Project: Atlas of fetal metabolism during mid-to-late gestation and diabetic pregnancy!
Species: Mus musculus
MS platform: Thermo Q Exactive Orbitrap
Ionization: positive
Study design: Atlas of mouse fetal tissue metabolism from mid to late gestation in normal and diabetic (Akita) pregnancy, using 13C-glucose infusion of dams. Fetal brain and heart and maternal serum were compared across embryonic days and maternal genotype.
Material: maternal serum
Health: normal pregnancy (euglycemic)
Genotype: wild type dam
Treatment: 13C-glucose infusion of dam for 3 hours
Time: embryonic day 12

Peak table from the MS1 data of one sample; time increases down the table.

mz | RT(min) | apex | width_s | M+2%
340.8834 | 9.99 | 1.2e4 | 14 | -
183.9744 | 9.99 | 1.1e4 | 28 | -
276.9200 | 9.99 | 1.1e4 | 41 | -
104.0428 | 9.99 | 8.8e3 | 34 | -
219.9832 | 9.99 | 8.5e3 | 37 | -
302.9163 | 9.99 | 8.5e3 | 24 | -
164.9298 | 10.05 | 4.4e4 | 44 | -
193.0945 | 10.05 | 4.0e4 | 44 | -
201.9724 | 10.05 | 3.1e4 | 47 | -
353.1544 | 10.05 | 2.9e4 | 31 | -
242.9987 | 10.05 | 1.9e4 | 44 | -
116.1071 | 10.05 | 1.7e4 | 57 | -
203.1599 | 10.05 | 1.4e4 | 13 | -
235.1686 | 10.05 | 1.2e4 | 404 | -
291.1542 | 10.05 | 9.3e3 | 17 | -
202.0683 | 10.10 | 5.2e4 | 34 | -
220.9248 | 10.10 | 4.1e4 | 44 | -
261.1204 | 10.10 | 3.2e4 | 48 | -
128.9535 | 10.10 | 2.8e4 | 38 | -
122.0063 | 10.10 | 2.1e4 | 38 | -
316.1884 | 10.10 | 1.5e4 | 17 | -
161.1281 | 10.10 | 1.4e4 | 31 | -
134.1174 | 10.10 | 1.4e4 | 34 | -
144.9272 | 10.10 | 1.3e4 | 31 | -
208.0885 | 10.10 | 1.1e4 | 20 | -
227.2113 | 10.10 | 1.1e4 | 410 | -
162.9288 | 10.10 | 1.0e4 | 17 | -
175.1187 | 10.16 | 8.7e4 | 57 | -
235.0799 | 10.16 | 2.3e4 | 61 | -
236.0727 | 10.16 | 1.5e4 | 57 | -
207.1127 | 10.16 | 1.3e4 | 27 | -
198.1486 | 10.16 | 1.2e4 | 88 | -
221.0168 | 10.16 | 1.1e4 | 34 | -
157.0283 | 10.16 | 9.1e3 | 27 | -
194.0657 | 10.22 | 2.8e4 | 17 | -
238.0374 | 10.22 | 2.1e4 | 17 | -
342.2012 | 10.22 | 1.2e4 | 41 | -
177.1482 | 10.22 | 1.1e4 | 88 | -
164.9203 | 10.27 | 2.5e4 | 20 | -
177.0391 | 10.27 | 1.8e4 | 24 | -
117.0659 | 10.27 | 7.7e3 | 43 | -
142.9383 | 10.33 | 1.9e5 | 27 | -
262.8872 | 10.33 | 6.1e4 | 24 | -
158.9122 | 10.33 | 3.9e4 | 30 | -
183.9649 | 10.33 | 3.4e4 | 24 | -
218.9742 | 10.33 | 2.7e4 | 27 | -
224.9785 | 10.33 | 2.6e4 | 17 | -
354.0249 | 10.33 | 1.5e4 | 30 | -
196.0802 | 10.33 | 1.1e4 | 47 | -
173.0806 | 10.33 | 8.7e3 | 54 | -
257.9317 | 10.38 | 1.1e5 | 24 | -
212.1257 | 10.38 | 5.5e4 | 47 | -
370.0970 | 10.38 | 4.1e4 | 17 | -
244.0230 | 10.38 | 3.5e4 | 30 | -
260.0005 | 10.38 | 3.2e4 | 30 | -
240.9053 | 10.38 | 2.9e4 | 24 | -
202.9968 | 10.38 | 2.4e4 | 24 | -
257.1487 | 10.38 | 2.2e4 | 60 | -
278.8609 | 10.38 | 2.0e4 | 27 | -
276.9637 | 10.38 | 1.9e4 | 20 | -
221.0074 | 10.38 | 1.1e4 | 17 | -
198.1121 | 10.38 | 1.1e4 | 54 | -
317.9900 | 10.38 | 1.1e4 | 17 | -
167.1063 | 10.38 | 9.9e3 | 61 | -
173.1168 | 10.38 | 9.9e3 | 81 | -
453.8622 | 10.38 | 9.6e3 | 17 | -
259.9277 | 10.38 | 9.5e3 | 17 | -
202.1435 | 10.38 | 9.1e3 | 47 | -
103.0869 | 10.38 | 7.5e3 | 17 | -
293.0970 | 10.43 | 1.6e5 | 24 | -
235.9499 | 10.43 | 5.6e4 | 20 | -
212.1046 | 10.43 | 4.6e4 | 30 | -
212.1778 | 10.43 | 3.9e4 | 30 | -
372.9252 | 10.43 | 3.6e4 | 20 | -
268.9502 | 10.43 | 2.1e4 | 17 | -
292.9412 | 10.43 | 2.1e4 | 20 | -
290.0716 | 10.43 | 2.0e4 | 17 | -
487.9189 | 10.43 | 2.0e4 | 13 | -
179.0093 | 10.43 | 1.7e4 | 20 | -
310.9817 | 10.43 | 1.3e4 | 20 | -
244.1173 | 10.43 | 1.3e4 | 68 | -
256.9272 | 10.43 | 1.2e4 | 17 | -
191.0328 | 10.43 | 1.2e4 | 13 | -
257.1682 | 10.43 | 1.1e4 | 64 | -
139.9787 | 10.43 | 1.1e4 | 13 | -
333.9677 | 10.43 | 9.8e3 | 17 | -
174.1274 | 10.43 | 9.6e3 | 393 | -
262.1430 | 10.43 | 9.3e3 | 27 | -
183.1013 | 10.43 | 9.0e3 | 60 | -
153.0907 | 10.43 | 8.5e3 | 102 | -
332.1844 | 10.43 | 8.5e3 | 43 | -
180.1015 | 10.43 | 7.2e3 | 33 | -
252.9764 | 10.49 | 2.9e5 | 20 | -
137.9829 | 10.49 | 2.6e5 | 20 | -
367.9698 | 10.49 | 7.6e4 | 20 | -
363.0144 | 10.49 | 7.5e4 | 13 | -
230.9946 | 10.49 | 6.6e4 | 17 | -
593.0017 | 10.49 | 6.4e4 | 13 | -
482.9635 | 10.49 | 4.8e4 | 13 | -
597.9573 | 10.49 | 4.7e4 | 13 | -
478.0081 | 10.49 | 4.7e4 | 13 | -
250.0168 | 10.49 | 4.0e4 | 17 | -
707.9950 | 10.49 | 3.9e4 | 13 | -
153.9568 | 10.49 | 3.9e4 | 20 | -
297.2892 | 10.49 | 3.7e4 | 17 | -
310.2367 | 10.49 | 3.6e4 | 27 | -
942.9363 | 10.49 | 3.3e4 | 13 | -
712.9505 | 10.49 | 3.0e4 | 13 | -
465.9239 | 10.49 | 2.8e4 | 17 | -
254.9722 | 10.49 | 2.5e4 | 20 | -
120.9566 | 10.49 | 2.1e4 | 20 | -
602.9127 | 10.49 | 2.1e4 | 13 | -
481.9018 | 10.49 | 1.9e4 | 13 | -
366.9082 | 10.49 | 1.9e4 | 17 | -
306.0262 | 10.49 | 1.8e4 | 17 | -
596.8956 | 10.49 | 1.8e4 | 13 | -
273.9056 | 10.49 | 1.7e4 | 20 | -
580.9173 | 10.49 | 1.7e4 | 13 | -
944.9325 | 10.49 | 1.5e4 | 14 | -
212.1112 | 10.49 | 1.5e4 | 23 | -
391.9570 | 10.49 | 1.5e4 | 23 | -
135.0234 | 10.49 | 1.5e4 | 13 | -
168.0686 | 10.49 | 1.4e4 | 71 | -
717.9049 | 10.49 | 1.4e4 | 13 | -
695.9102 | 10.49 | 1.3e4 | 13 | -
460.9920 | 10.49 | 1.2e4 | 13 | -
365.2057 | 10.49 | 7.8e3 | 89 | -
212.0112 | 10.55 | 4.6e4 | 27 | -
212.0580 | 10.55 | 3.0e4 | 23 | -
231.9681 | 10.55 | 1.6e4 | 156 | -
192.0499 | 10.60 | 2.7e4 | 13 | -
205.1293 | 10.60 | 1.9e4 | 24 | -
212.1149 | 10.60 | 1.6e4 | 20 | -
376.1226 | 10.60 | 1.2e4 | 13 | -
254.1603 | 10.60 | 9.1e3 | 23 | -
201.1118 | 10.60 | 7.3e3 | 27 | -
171.1201 | 10.60 | 6.0e3 | 34 | -
175.0234 | 10.66 | 5.0e4 | 17 | -
139.0023 | 10.66 | 4.1e4 | 17 | -
353.9963 | 10.66 | 3.7e4 | 17 | -
427.9632 | 10.66 | 2.8e4 | 13 | -
210.0944 | 10.66 | 1.6e4 | 13 | -
224.0758 | 10.66 | 1.6e4 | 13 | -
157.0129 | 10.66 | 1.4e4 | 13 | -
217.0814 | 10.66 | 7.9e3 | 86 | -
230.0954 | 10.66 | 7.3e3 | 20 | -
193.0340 | 10.71 | 2.0e5 | 17 | 11
268.0655 | 10.71 | 1.3e5 | 13 | -
147.0285 | 10.71 | 1.2e5 | 17 | 11
213.0705 | 10.71 | 9.8e4 | 17 | -
408.0453 | 10.71 | 6.8e4 | 13 | -
334.9643 | 10.71 | 5.1e4 | 13 | -
409.0484 | 10.71 | 3.9e4 | 13 | -
296.0967 | 10.71 | 3.3e4 | 13 | -
129.0181 | 10.71 | 2.7e4 | 13 | -
410.9462 | 10.71 | 2.2e4 | 13 | -
164.1278 | 10.71 | 1.9e4 | 27 | -
215.0489 | 10.71 | 1.6e4 | 10 | -
673.2274 | 10.71 | 1.5e4 | 37 | -
350.9398 | 10.71 | 1.0e4 | 24 | -
233.9995 | 10.71 | 8.9e3 | 13 | -
182.0233 | 10.71 | 8.4e3 | 79 | -
301.0598 | 10.71 | 6.7e3 | 24 | -
238.1795 | 10.71 | 6.4e3 | 72 | -
253.1792 | 10.71 | 6.1e3 | 76 | -
230.9896 | 10.77 | 2.4e5 | 17 | 11
256.0295 | 10.77 | 1.5e5 | 20 | 13
407.0419 | 10.77 | 1.3e5 | 17 | -
218.0258 | 10.77 | 9.5e4 | 17 | -
274.0399 | 10.77 | 6.9e4 | 24 | 14
407.0292 | 10.77 | 6.7e4 | 16 | -
408.0320 | 10.77 | 3.9e4 | 16 | -
175.1438 | 10.77 | 3.4e4 | 23 | -
300.0653 | 10.77 | 2.1e4 | 20 | -
409.0355 | 10.77 | 2.0e4 | 16 | -
256.0416 | 10.77 | 1.9e4 | 13 | -
423.0067 | 10.77 | 1.9e4 | 13 | -
431.0168 | 10.77 | 8.8e3 | 13 | -
259.0395 | 10.77 | 6.2e3 | 13 | -
313.0332 | 10.83 | 3.3e4 | 24 | -
429.0240 | 10.83 | 2.8e4 | 17 | -
429.0108 | 10.83 | 2.6e4 | 20 | -
272.0069 | 10.83 | 2.2e4 | 20 | -
430.0138 | 10.83 | 1.4e4 | 17 | -
430.0275 | 10.83 | 1.3e4 | 13 | -
526.9901 | 10.83 | 1.0e4 | 13 | -
444.9867 | 10.83 | 7.8e3 | 17 | -
236.9975 | 10.88 | 1.0e5 | 28 | 12
278.0114 | 10.88 | 4.3e4 | 31 | 17
213.1203 | 10.88 | 2.1e4 | 17 | -
354.0060 | 10.88 | 2.0e4 | 24 | -
252.9711 | 10.88 | 1.7e4 | 21 | -
133.1374 | 10.88 | 1.3e4 | 17 | -
293.9891 | 10.88 | 1.1e4 | 28 | -
299.9931 | 10.88 | 1.1e4 | 38 | -
426.0897 | 10.88 | 6.7e3 | 13 | -
335.0150 | 10.88 | 6.6e3 | 17 | -
331.1464 | 10.88 | 5.8e3 | 35 | -
115.0867 | 10.93 | 1.5e5 | 24 | -
344.1838 | 10.93 | 1.2e4 | 21 | -
